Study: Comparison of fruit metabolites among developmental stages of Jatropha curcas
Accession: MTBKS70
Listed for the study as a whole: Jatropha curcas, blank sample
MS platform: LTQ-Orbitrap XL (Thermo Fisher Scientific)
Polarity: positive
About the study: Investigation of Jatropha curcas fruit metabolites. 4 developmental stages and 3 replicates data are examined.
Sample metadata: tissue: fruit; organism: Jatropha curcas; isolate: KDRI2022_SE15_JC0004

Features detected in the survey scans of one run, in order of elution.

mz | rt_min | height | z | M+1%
563.182 | 6.18 | 4.3e4 | - | -
423.090 | 6.18 | 4.0e4 | - | -
506.179 | 6.18 | 3.8e4 | - | -
346.135 | 6.18 | 3.8e4 | - | -
381.089 | 6.18 | 3.4e4 | - | -
282.087 | 6.21 | 1.9e5 | 2 | 21
811.920 | 6.21 | 1.9e5 | - | -
298.062 | 6.21 | 1.5e5 | 2 | 19
443.098 | 6.21 | 1.3e5 | 1 | 15
441.101 | 6.21 | 1.0e5 | - | -
249.072 | 6.21 | 9.7e4 | - | -
176.078 | 6.21 | 5.8e4 | - | -
363.114 | 6.21 | 5.2e4 | - | -
305.081 | 6.21 | 4.9e4 | - | -
208.030 | 6.21 | 3.8e4 | - | -
188.726 | 6.21 | 3.4e4 | - | -
135.065 | 6.24 | 3.3e5 | 1 | 6
256.103 | 6.24 | 2.8e5 | - | -
565.156 | 6.24 | 2.1e5 | 1 | 24
205.084 | 6.24 | 1.4e5 | - | -
159.077 | 6.24 | 1.3e5 | - | -
283.068 | 6.24 | 1.2e5 | - | -
143.082 | 6.24 | 1.1e5 | - | -
112.051 | 6.24 | 1.0e5 | - | -
205.011 | 6.24 | 9.2e4 | - | -
175.060 | 6.24 | 9.0e4 | - | -
149.045 | 6.24 | 9.0e4 | - | -
214.051 | 6.24 | 8.8e4 | - | -
371.102 | 6.24 | 8.7e4 | 2 | 38
427.096 | 6.24 | 7.5e4 | - | -
415.103 | 6.24 | 7.1e4 | - | -
405.099 | 6.24 | 6.8e4 | - | -
819.416 | 6.24 | 6.3e4 | 2 | 55
373.100 | 6.24 | 5.8e4 | - | -
578.597 | 6.24 | 5.5e4 | - | -
311.097 | 6.24 | 5.4e4 | - | -
261.058 | 6.24 | 5.3e4 | - | -
233.063 | 6.24 | 4.8e4 | - | -
306.093 | 6.24 | 4.6e4 | - | -
513.122 | 6.24 | 4.1e4 | - | -
